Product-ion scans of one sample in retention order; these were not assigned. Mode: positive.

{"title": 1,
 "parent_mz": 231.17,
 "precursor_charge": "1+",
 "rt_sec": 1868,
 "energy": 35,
 "peaks": [[72.006,6],[86.004,100],[117.076,4],[117.987,11],[132.068,4],[185.052,83],[203.034,4],[213.112,70]]}

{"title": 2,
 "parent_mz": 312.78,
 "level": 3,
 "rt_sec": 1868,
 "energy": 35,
 "peaks": [[110.055,8],[119.994,11],[137.977,5],[225.171,4],[239.240,13],[263.152,100],[264.278,6],[279.227,10],[289.718,63],[290.346,9],[298.211,15],[298.887,2],[303.610,17]]}

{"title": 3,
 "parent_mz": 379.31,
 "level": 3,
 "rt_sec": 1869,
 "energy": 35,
 "peaks": [[221.094,36],[224.152,5],[231.234,8],[242.089,11],[251.014,7],[279.117,3],[343.381,8],[351.383,23],[361.279,100],[362.283,33]]}

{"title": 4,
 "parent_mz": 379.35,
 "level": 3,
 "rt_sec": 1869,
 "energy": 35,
 "peaks": [[221.146,31],[224.395,9],[231.176,4],[242.247,6],[251.175,14],[279.175,2],[343.397,3],[351.418,11],[361.307,100],[362.405,25]]}

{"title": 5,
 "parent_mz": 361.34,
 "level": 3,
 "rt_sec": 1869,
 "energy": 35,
 "peaks": [[224.285,4],[233.165,54],[276.269,4],[291.514,3],[293.454,2],[316.301,2],[326.361,6],[343.315,100],[344.292,17]]}

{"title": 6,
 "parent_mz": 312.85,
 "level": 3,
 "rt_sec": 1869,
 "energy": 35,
 "peaks": [[109.985,9],[119.871,6],[137.950,6],[239.072,4],[239.684,3],[251.149,3],[263.124,100],[264.166,18],[279.113,8],[289.753,47],[290.418,12],[298.376,19],[303.646,11]]}

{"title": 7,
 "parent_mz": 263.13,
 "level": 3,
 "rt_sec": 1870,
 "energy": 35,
 "peaks": [[166.188,100],[216.953,33],[245.235,11]]}

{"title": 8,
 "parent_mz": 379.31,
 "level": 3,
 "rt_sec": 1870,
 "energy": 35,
 "peaks": [[221.210,27],[224.204,7],[231.282,3],[242.207,10],[251.186,11],[343.395,3],[351.371,18],[361.320,100],[362.302,37]]}

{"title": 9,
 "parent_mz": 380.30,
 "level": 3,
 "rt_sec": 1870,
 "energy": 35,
 "peaks": [[221.209,15],[222.205,16],[224.282,3],[225.350,6],[226.046,3],[231.314,3],[232.298,4],[243.303,7],[252.257,3],[344.499,4],[352.612,10],[362.209,100],[363.337,14]]}

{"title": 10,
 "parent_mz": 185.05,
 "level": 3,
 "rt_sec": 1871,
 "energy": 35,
 "peaks": [[71.978,28],[85.874,100],[100.017,5]]}

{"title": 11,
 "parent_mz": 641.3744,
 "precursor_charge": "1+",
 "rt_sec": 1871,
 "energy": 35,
 "peaks": [[221.197,8],[235.148,12],[251.165,10],[263.310,7],[343.267,9],[344.372,10],[361.315,38],[362.319,37],[363.229,7],[364.253,15],[365.289,16],[379.297,100],[380.281,69],[382.226,39],[383.390,19],[400.233,34],[401.286,15],[624.434,13]]}

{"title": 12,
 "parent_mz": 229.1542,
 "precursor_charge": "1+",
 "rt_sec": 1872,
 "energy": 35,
 "peaks": [[72.083,3],[85.927,100],[118.047,14],[132.060,5],[185.128,84],[213.081,62]]}

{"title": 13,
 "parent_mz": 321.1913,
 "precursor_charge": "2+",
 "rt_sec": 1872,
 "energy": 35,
 "peaks": [[263.149,13],[264.163,11],[290.133,3],[298.785,8],[304.343,2],[313.205,100],[313.837,18],[362.330,6],[363.397,4],[379.305,12],[380.331,19],[381.413,2],[495.467,3],[514.384,3]]}

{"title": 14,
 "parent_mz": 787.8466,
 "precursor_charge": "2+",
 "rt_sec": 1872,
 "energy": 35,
 "peaks": [[274.006,24],[275.209,27],[291.778,10],[431.155,25],[642.072,9],[717.546,27],[770.224,46],[992.627,12],[1121.589,100],[1204.326,7],[1216.104,8],[1283.367,47]]}

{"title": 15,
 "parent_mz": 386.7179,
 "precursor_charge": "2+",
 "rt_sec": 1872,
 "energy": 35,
 "peaks": [[228.179,7],[303.999,9],[312.453,21],[321.254,36],[355.271,5],[360.592,8],[364.036,22],[368.287,54],[369.414,22],[378.209,100],[378.852,15],[513.404,12],[528.401,7],[545.423,23],[624.533,6],[641.436,50],[642.471,22],[659.421,20]]}

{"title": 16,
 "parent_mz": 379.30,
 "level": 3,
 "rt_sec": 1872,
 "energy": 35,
 "peaks": [[208.230,4],[221.171,32],[224.171,6],[231.066,2],[242.070,6],[251.159,8],[251.963,4],[279.228,6],[343.326,4],[351.300,16],[361.454,100],[362.259,18],[363.663,3]]}

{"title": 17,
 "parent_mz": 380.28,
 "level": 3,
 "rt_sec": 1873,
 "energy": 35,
 "peaks": [[184.221,2],[221.215,9],[222.122,10],[225.472,5],[232.100,5],[242.060,5],[251.729,5],[252.358,7],[280.278,4],[326.223,3],[344.237,16],[351.423,2],[352.315,7],[362.199,100],[363.332,34]]}

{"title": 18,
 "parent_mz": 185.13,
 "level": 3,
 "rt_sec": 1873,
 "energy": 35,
 "peaks": [[72.021,40],[86.027,100],[100.161,5],[113.933,2]]}

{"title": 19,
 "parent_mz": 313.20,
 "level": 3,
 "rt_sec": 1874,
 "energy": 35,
 "peaks": [[109.940,12],[111.051,4],[120.054,6],[120.921,2],[137.912,11],[239.591,25],[263.155,100],[264.131,95],[265.250,10],[279.194,11],[280.225,3],[290.341,88],[298.761,21],[299.528,3],[304.221,24],[304.830,3]]}

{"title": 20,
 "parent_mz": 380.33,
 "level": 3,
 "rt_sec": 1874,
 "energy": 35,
 "peaks": [[221.167,5],[222.237,13],[224.215,5],[225.200,3],[242.070,2],[243.370,6],[251.087,6],[252.022,4],[352.315,15],[362.350,100],[363.318,18]]}

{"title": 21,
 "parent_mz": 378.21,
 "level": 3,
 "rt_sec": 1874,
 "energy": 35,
 "peaks": [[197.532,3],[242.456,2],[243.135,2],[257.357,8],[271.321,3],[281.375,5],[298.679,3],[307.426,2],[312.629,7],[337.896,5],[346.845,5],[351.822,2],[354.283,3],[355.502,20],[356.228,5],[360.701,24],[369.572,100],[370.302,11]]}

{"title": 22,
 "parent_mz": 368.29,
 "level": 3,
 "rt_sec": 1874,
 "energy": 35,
 "peaks": [[153.953,5],[166.151,2],[172.192,2],[215.118,15],[223.204,58],[251.145,100],[253.085,11],[269.188,22],[350.345,5],[352.975,3],[354.943,7]]}

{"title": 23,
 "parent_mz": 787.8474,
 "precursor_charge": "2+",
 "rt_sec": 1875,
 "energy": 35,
 "peaks": [[292.432,14],[397.983,6],[446.534,11],[456.181,3],[642.288,19],[643.439,16],[743.127,20],[839.970,3],[908.965,34],[992.701,34],[1091.467,5],[1121.248,56],[1121.983,13],[1283.498,100],[1568.545,3]]}

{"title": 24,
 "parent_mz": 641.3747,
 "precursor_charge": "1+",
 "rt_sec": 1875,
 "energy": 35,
 "peaks": [[235.298,10],[251.263,7],[263.198,11],[344.410,15],[361.421,57],[362.354,43],[363.177,7],[364.208,13],[365.263,23],[379.383,100],[380.429,94],[383.375,32],[400.304,33],[401.306,21],[459.264,6],[477.535,8],[513.286,14],[624.417,19]]}

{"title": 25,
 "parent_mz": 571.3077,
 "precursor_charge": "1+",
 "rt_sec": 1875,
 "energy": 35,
 "peaks": [[213.203,3],[230.151,100],[323.003,2],[323.903,2],[329.295,10],[341.737,3],[439.459,3],[553.217,22]]}

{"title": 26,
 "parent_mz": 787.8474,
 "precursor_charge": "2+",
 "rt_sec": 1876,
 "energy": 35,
 "peaks": [[255.757,2],[274.148,25],[292.169,27],[453.644,6],[561.357,5],[627.503,8],[633.568,2],[642.281,13],[644.715,3],[688.586,4],[751.977,3],[830.493,22],[831.450,3],[948.370,3],[992.413,26],[1121.454,100],[1283.459,79],[1284.754,5]]}

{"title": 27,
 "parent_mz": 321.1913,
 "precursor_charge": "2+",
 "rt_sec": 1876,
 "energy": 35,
 "peaks": [[263.162,13],[264.189,8],[290.191,3],[298.744,3],[313.283,100],[362.275,4],[363.270,3],[379.312,10],[380.292,15],[495.484,3]]}

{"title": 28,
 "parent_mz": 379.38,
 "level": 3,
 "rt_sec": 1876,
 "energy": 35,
 "peaks": [[221.154,33],[224.179,11],[225.186,8],[231.156,3],[242.384,11],[248.010,6],[251.277,15],[252.405,3],[279.247,8],[343.215,2],[344.337,4],[345.403,7],[351.415,17],[361.410,100],[362.369,53],[363.265,2]]}

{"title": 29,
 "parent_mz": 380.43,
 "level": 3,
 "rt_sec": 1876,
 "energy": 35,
 "peaks": [[221.147,12],[222.200,16],[224.233,4],[225.266,4],[242.731,3],[243.462,5],[257.574,4],[351.991,2],[352.602,5],[362.441,100],[363.292,20],[374.720,10]]}

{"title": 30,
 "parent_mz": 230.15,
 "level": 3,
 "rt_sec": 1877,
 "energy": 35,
 "peaks": [[70.009,12],[116.011,10],[133.059,42],[212.137,5],[213.132,100]]}

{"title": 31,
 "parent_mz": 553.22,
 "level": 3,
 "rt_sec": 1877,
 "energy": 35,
 "peaks": [[212.820,8],[229.549,8],[230.300,100],[534.612,13]]}

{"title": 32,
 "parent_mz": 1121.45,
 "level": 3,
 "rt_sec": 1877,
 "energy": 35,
 "peaks": [[393.348,15],[432.968,31],[627.222,100],[830.383,62]]}

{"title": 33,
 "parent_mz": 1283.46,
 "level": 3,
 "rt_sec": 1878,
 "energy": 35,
 "peaks": [[992.779,100]]}

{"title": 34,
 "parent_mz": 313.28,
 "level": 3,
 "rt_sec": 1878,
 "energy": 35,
 "peaks": [[110.071,15],[119.976,7],[138.044,7],[211.085,3],[226.159,2],[239.684,16],[251.125,6],[263.104,87],[264.221,92],[265.069,3],[279.177,16],[280.237,5],[290.296,100],[298.756,25],[299.775,9],[304.213,33]]}

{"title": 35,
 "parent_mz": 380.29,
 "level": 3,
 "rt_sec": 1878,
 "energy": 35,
 "peaks": [[221.320,20],[222.202,12],[225.225,5],[242.219,4],[243.098,3],[279.106,3],[344.156,2],[345.265,3],[352.374,13],[362.250,100],[363.375,26]]}

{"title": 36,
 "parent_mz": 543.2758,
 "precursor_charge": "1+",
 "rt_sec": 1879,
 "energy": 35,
 "peaks": [[226.117,3],[373.240,100],[396.186,2],[525.353,4]]}

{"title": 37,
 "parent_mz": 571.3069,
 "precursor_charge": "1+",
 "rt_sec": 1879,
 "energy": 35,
 "peaks": [[230.198,100],[329.256,14],[439.375,2],[553.254,27]]}

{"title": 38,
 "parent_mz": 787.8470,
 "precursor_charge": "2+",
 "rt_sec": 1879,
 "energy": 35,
 "peaks": [[291.963,7],[541.542,17],[556.189,7],[586.832,9],[587.656,5],[595.193,11],[627.765,17],[642.530,6],[725.231,8],[754.445,10],[830.158,14],[855.523,79],[992.326,42],[1078.608,30],[1121.338,60],[1121.960,11],[1283.421,100],[1490.981,6]]}

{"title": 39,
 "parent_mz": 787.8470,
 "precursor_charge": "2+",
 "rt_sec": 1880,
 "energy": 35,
 "peaks": [[256.021,4],[274.028,14],[436.464,6],[453.767,7],[627.407,18],[642.221,14],[812.316,4],[830.472,6],[831.170,5],[831.925,4],[844.305,14],[948.328,12],[992.550,9],[1121.431,56],[1283.473,100],[1284.540,13],[1358.662,6],[1566.302,3]]}

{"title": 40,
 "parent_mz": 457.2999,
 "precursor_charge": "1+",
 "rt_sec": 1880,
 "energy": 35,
 "peaks": [[226.197,5],[229.140,59],[231.003,4],[253.103,2],[287.277,3],[327.089,2],[344.343,3],[392.872,25],[393.677,9],[410.319,6],[436.996,4],[439.128,19],[440.149,5],[444.360,3],[448.168,100],[448.950,33]]}

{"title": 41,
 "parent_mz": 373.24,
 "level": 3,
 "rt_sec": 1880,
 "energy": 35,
 "peaks": [[198.171,5],[226.129,100],[258.062,5],[259.130,3],[276.171,9],[355.303,12],[356.285,42]]}

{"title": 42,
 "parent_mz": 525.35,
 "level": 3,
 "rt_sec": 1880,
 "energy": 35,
 "peaks": [[244.063,37],[279.816,11],[297.455,14],[339.591,19],[355.256,100],[382.869,6],[396.378,23],[410.273,5],[411.366,14],[435.188,16],[453.639,12],[479.549,38],[481.504,30],[497.518,54],[507.605,61],[508.398,92]]}

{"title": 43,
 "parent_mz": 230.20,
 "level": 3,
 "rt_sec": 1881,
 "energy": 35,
 "peaks": [[68.084,7],[69.883,15],[114.937,3],[115.740,5],[133.006,17],[212.073,2],[213.123,100]]}

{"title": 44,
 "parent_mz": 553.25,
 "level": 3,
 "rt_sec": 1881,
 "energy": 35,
 "peaks": [[230.290,100]]}

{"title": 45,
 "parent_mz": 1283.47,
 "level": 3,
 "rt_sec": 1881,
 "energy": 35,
 "peaks": [[611.476,100],[627.461,69]]}

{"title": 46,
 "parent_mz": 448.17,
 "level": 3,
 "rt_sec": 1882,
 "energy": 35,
 "peaks": [[213.203,100],[226.117,14],[228.048,14],[244.109,29],[326.067,47],[335.213,18],[335.928,24],[375.318,36],[405.466,18],[426.426,39],[430.010,38],[438.712,53],[439.899,63]]}

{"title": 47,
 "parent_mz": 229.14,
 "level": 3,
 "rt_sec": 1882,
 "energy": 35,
 "peaks": [[70.132,13],[115.983,100]]}

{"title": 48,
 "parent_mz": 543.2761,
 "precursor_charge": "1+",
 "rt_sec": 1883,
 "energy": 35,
 "peaks": [[226.114,2],[373.280,100],[525.252,3]]}

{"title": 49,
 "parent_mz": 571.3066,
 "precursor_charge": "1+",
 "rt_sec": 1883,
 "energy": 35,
 "peaks": [[213.101,8],[230.192,100],[329.205,11],[342.031,3],[439.355,2],[481.360,2],[553.360,11],[554.324,3]]}

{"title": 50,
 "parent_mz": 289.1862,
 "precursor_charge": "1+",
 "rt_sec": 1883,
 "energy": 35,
 "peaks": [[112.026,2],[112.966,3],[114.024,3],[115.000,9],[116.099,11],[157.038,2],[158.095,13],[175.058,100],[211.158,4],[229.184,46],[230.216,30],[243.196,2],[254.166,7],[255.203,20],[271.222,34],[272.222,14]]}

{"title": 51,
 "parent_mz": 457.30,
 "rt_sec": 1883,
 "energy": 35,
 "peaks": [[229.169,32],[244.295,4],[245.122,4],[383.934,5],[392.990,34],[393.933,3],[438.822,5],[439.461,9],[440.089,10],[448.221,100],[448.925,12]]}

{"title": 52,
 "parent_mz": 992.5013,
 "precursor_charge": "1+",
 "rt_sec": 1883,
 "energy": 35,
 "peaks": [[318.330,3],[366.004,6],[393.295,3],[411.253,11],[510.425,3],[537.127,6],[583.446,2],[591.636,2],[627.426,100],[693.318,2],[748.972,2],[812.458,2],[830.335,41],[830.945,3]]}

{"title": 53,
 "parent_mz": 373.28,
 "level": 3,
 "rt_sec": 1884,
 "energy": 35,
 "peaks": [[198.057,5],[226.136,100],[258.090,5],[259.077,3],[276.192,9],[355.176,6],[356.209,40]]}

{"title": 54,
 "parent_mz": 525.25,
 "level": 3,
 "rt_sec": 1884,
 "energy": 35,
 "peaks": [[226.005,60],[257.402,54],[288.419,17],[355.095,77],[495.770,32],[507.478,95],[508.368,100]]}

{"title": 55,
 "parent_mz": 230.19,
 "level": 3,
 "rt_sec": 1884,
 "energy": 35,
 "peaks": [[69.868,6],[115.905,11],[133.004,25],[166.821,3],[194.966,5],[212.409,16],[213.200,100]]}

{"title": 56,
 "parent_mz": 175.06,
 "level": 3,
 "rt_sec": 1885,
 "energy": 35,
 "peaks": [[59.920,21],[114.044,6],[114.976,2],[116.021,23],[130.064,26],[140.046,6],[156.954,99],[158.054,100],[158.759,3]]}

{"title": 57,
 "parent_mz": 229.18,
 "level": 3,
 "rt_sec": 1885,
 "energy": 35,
 "peaks": [[70.172,2],[96.537,9],[114.982,100],[116.012,13],[124.754,3],[128.016,10],[142.833,10],[183.260,45]]}

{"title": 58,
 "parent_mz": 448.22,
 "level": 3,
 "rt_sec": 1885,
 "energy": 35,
 "peaks": [[183.075,9],[208.190,4],[244.128,4],[367.940,4],[372.389,4],[383.498,22],[410.306,8],[411.534,29],[412.309,9],[425.425,19],[439.310,100]]}

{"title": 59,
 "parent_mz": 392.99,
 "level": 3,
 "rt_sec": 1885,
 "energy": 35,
 "peaks": [[226.030,19],[244.290,32],[260.144,11],[272.271,7],[272.905,11],[300.196,23],[355.113,16],[372.568,8],[383.869,100]]}

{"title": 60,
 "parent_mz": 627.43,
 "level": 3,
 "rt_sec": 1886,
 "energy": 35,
 "peaks": [[184.967,3],[197.014,3],[210.892,4],[217.013,15],[229.174,3],[257.355,3],[294.110,6],[311.970,6],[314.052,4],[365.217,6],[383.361,4],[393.031,20],[411.240,100],[508.161,4],[591.586,9],[609.194,4]]}

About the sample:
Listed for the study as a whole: food metagenome, blank sample
Acquired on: LTQ-FT (Thermo Fisher Scientific)
Sample: food: Cheese (Parmesan); organism: food metagenome
Project: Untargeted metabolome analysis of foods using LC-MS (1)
